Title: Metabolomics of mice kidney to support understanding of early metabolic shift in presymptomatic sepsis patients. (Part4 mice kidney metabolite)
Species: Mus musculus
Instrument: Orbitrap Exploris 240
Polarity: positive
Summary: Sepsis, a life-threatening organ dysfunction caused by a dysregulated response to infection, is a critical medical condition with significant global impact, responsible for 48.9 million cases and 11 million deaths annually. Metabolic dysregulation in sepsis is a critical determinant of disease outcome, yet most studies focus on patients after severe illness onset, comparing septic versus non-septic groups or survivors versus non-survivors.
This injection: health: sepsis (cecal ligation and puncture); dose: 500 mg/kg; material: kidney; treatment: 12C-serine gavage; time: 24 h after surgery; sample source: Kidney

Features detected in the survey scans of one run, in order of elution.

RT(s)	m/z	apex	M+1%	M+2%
401	416.250	2.3e5	-	-
402	711.926	1.6e6	76	-
402	375.130	1.1e6	-	-
402	207.057	8.9e5	-	-
402	594.312	8.5e5	64	-
402	216.123	8.3e5	-	-
402	397.112	6.2e5	-	-
402	289.116	5.5e5	-	-
402	776.409	5.2e5	113	-
402	582.810	4.9e5	43	-
402	185.128	4.0e5	-	-
402	157.133	3.9e5	-	-
402	460.277	3.9e5	-	-
402	360.213	3.9e5	-	-
402	366.202	3.3e5	-	-
402	97.065	2.9e5	-	-
402	241.094	2.9e5	-	-
402	483.647	2.4e5	65	-
402	599.652	2.4e5	132	-
402	724.407	2.4e5	-	-
402	482.258	2.4e5	-	-
402	702.378	2.2e5	-	-
402	674.052	1.0e6	127	-
402	336.138	7.0e5	-	-
402	393.757	7.0e5	36	-
402	505.790	5.9e5	52	-
402	375.203	5.0e5	-	-
402	506.041	4.8e5	-	-
402	332.218	4.3e5	-	-
402	397.185	4.2e5	-	-
402	186.112	3.5e5	-	-
402	670.911	3.3e5	-	-
402	360.195	3.0e5	-	-
402	701.374	3.0e5	-	-
402	655.345	2.9e5	-	-
402	480.251	2.3e5	-	-
402	400.187	2.2e5	-	-
403	412.210	1.3e6	22	-
403	559.344	8.9e5	68	-
403	696.170	7.8e5	55	-
403	297.142	7.7e5	-	-
403	696.421	6.9e5	-	-
403	724.006	5.4e5	-	-
403	515.319	5.2e5	-	-
403	541.295	4.9e5	-	-
403	695.919	4.8e5	-	-
403	233.092	4.4e5	-	-
403	430.265	4.2e5	-	-
403	927.891	3.4e5	-	-
403	537.303	3.2e5	88	-
403	724.206	3.2e5	-	-
403	73.065	2.8e5	-	-
403	627.346	2.7e5	-	-
403	204.123	2.7e5	-	-
403	387.163	2.6e5	-	-
403	143.107	2.0e5	-	-
404	226.144	1.1e6	-	-
404	269.147	1.0e6	-	-
404	723.806	9.5e5	-	-
404	723.604	7.8e5	-	-
404	548.305	7.3e5	33	-
404	275.113	5.5e5	-	-
404	723.403	5.5e5	-	-
404	186.149	5.1e5	-	-
404	904.504	4.5e5	-	-
404	504.310	3.8e5	-	-
404	904.254	3.4e5	86	-
404	578.339	3.1e5	-	-
404	702.715	3.1e5	117	-
404	595.034	3.1e5	-	-
404	833.463	2.1e5	-	-
404	394.197	2.1e5	-	-
404	627.096	2.0e5	-	-
404	679.757	1.2e6	115	-
404	520.351	1.1e6	-	-
404	309.181	9.6e5	16	-
404	261.145	8.7e5	-	-
404	510.320	8.6e5	-	-
404	510.069	8.4e5	72	-
404	357.215	6.8e5	37	-
404	713.423	6.3e5	36	-
404	407.266	5.7e5	-	-
404	684.401	5.0e5	76	-
404	730.400	4.9e5	78	-
404	731.776	3.7e5	-	-
404	548.833	3.2e5	-	-
404	633.367	3.2e5	68	-
404	422.194	2.9e5	-	-
404	315.105	2.7e5	-	-
404	584.336	2.5e5	112	-
404	548.805	2.4e5	102	-
404	799.430	2.3e5	-	-
404	549.083	2.1e5	-	-
404	732.109	2.0e5	-	-
405	494.779	1.1e6	52	-
405	380.218	7.7e5	-	-
405	402.200	6.6e5	-	-
405	403.251	6.2e5	-	-
405	132.102	5.5e5	-	-
405	285.124	5.4e5	-	-
